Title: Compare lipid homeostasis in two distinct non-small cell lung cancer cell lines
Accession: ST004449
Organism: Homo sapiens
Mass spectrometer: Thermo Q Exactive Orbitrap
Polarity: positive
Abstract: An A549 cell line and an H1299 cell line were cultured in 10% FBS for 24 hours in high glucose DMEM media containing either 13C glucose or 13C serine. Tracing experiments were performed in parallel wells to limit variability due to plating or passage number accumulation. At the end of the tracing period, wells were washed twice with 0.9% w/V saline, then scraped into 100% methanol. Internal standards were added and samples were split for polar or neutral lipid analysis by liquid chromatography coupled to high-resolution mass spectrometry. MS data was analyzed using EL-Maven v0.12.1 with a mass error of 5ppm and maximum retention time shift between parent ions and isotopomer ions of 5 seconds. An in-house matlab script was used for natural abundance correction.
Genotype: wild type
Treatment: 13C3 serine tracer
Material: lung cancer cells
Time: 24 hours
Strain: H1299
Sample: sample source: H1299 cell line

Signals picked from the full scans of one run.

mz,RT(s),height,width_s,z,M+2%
809.577,786,2.3e6,4,1,-
890.655,786,1.9e6,6,1,30
972.734,786,1.9e6,6,1,84
806.569,786,1.2e8,7,1,-
764.557,787,3.5e6,6,-,-
829.554,787,2.0e6,6,1,-
716.522,788,3.6e7,7,1,32
720.553,789,3.2e7,6,1,10
764.521,789,1.1e7,5,1,53
765.561,789,2.0e6,6,-,-
1540.131,790,7.1e6,5,1,55
785.577,790,6.1e6,5,1,-
869.600,790,1.9e6,14,1,-
782.569,790,2.9e8,6,1,-
690.543,790,1.6e7,6,1,6
722.511,791,1.5e7,6,1,13
804.551,791,9.6e6,7,1,-
740.522,792,3.3e7,5,1,75
1590.147,793,2.7e6,5,1,-
710.512,793,1.5e6,5,1,-
832.584,793,1.1e8,6,1,15
766.573,793,8.2e6,5,1,12
854.566,794,5.0e6,6,1,14
692.558,795,2.6e7,6,1,10
790.538,796,2.5e7,5,1,42
1567.151,796,2.1e6,5,-,-
746.570,798,1.8e8,6,1,11
830.566,798,8.5e6,7,1,-
1616.163,798,1.9e6,6,1,71
808.584,798,2.8e8,7,1,15
751.600,798,5.8e7,6,1,12
1554.148,798,2.7e6,4,1,40
1530.147,798,1.9e6,6,-,-
1592.163,799,2.8e6,5,1,48
750.595,799,1.9e6,6,-,-
709.553,799,1.6e7,6,1,12
784.585,800,2.7e8,11,1,14
766.538,800,9.7e7,6,1,50
788.519,800,3.9e6,7,1,-
1568.160,800,2.0e6,7,1,-
